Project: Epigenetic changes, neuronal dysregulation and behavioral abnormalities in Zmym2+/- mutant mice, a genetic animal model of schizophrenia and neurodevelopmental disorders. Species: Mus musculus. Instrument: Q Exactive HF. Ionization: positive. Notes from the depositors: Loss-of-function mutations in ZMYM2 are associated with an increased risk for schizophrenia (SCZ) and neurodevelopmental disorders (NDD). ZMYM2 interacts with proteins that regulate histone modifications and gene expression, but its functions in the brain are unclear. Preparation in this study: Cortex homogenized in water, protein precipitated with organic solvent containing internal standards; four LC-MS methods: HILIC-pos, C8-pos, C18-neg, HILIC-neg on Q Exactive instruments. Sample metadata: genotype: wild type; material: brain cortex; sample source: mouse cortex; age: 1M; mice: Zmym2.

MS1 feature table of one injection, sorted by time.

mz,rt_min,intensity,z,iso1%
204.123,9.17,1.1e6,-,-
143.082,9.17,1.1e6,-,-
140.068,9.18,5.4e5,-,-
156.042,9.18,2.3e6,-,-
119.090,9.18,3.6e6,1,2
143.997,9.19,5.1e5,-,-
555.354,9.20,2.7e5,1,23
100.076,9.20,2.1e6,-,-
114.067,9.20,7.8e5,-,-
102.128,9.20,3.0e5,-,-
184.986,9.21,5.1e5,-,-
134.045,9.21,4.3e5,-,-
90.526,9.21,2.4e5,-,-
124.087,9.21,1.5e6,-,-
196.170,9.22,9.4e5,-,-
118.089,9.22,4.1e5,-,-
151.035,9.23,9.6e5,-,-
74.097,9.23,1.7e6,-,-
147.077,9.23,4.8e5,-,-
124.087,9.25,1.4e6,-,-
265.177,9.25,9.2e5,1,13
143.997,9.25,5.2e5,-,-
138.055,9.26,3.8e5,-,-
84.960,9.27,1.2e6,1,2
147.077,9.27,4.8e5,-,-
86.060,9.27,2.5e5,-,-
138.055,9.28,4.9e5,-,-
144.982,9.28,3.1e5,-,-
118.066,9.28,2.4e5,-,-
84.960,9.28,1.2e6,-,-
143.997,9.28,5.8e5,-,-
101.071,9.29,3.1e5,-,-
167.013,9.29,3.2e6,-,-
74.097,9.29,1.7e6,-,-
170.033,9.29,8.6e5,-,-
151.035,9.30,6.7e5,-,-
142.027,9.30,2.9e6,-,-
104.107,9.32,2.3e6,-,-
104.107,9.32,2.3e6,-,-
138.055,9.33,6.4e5,-,-
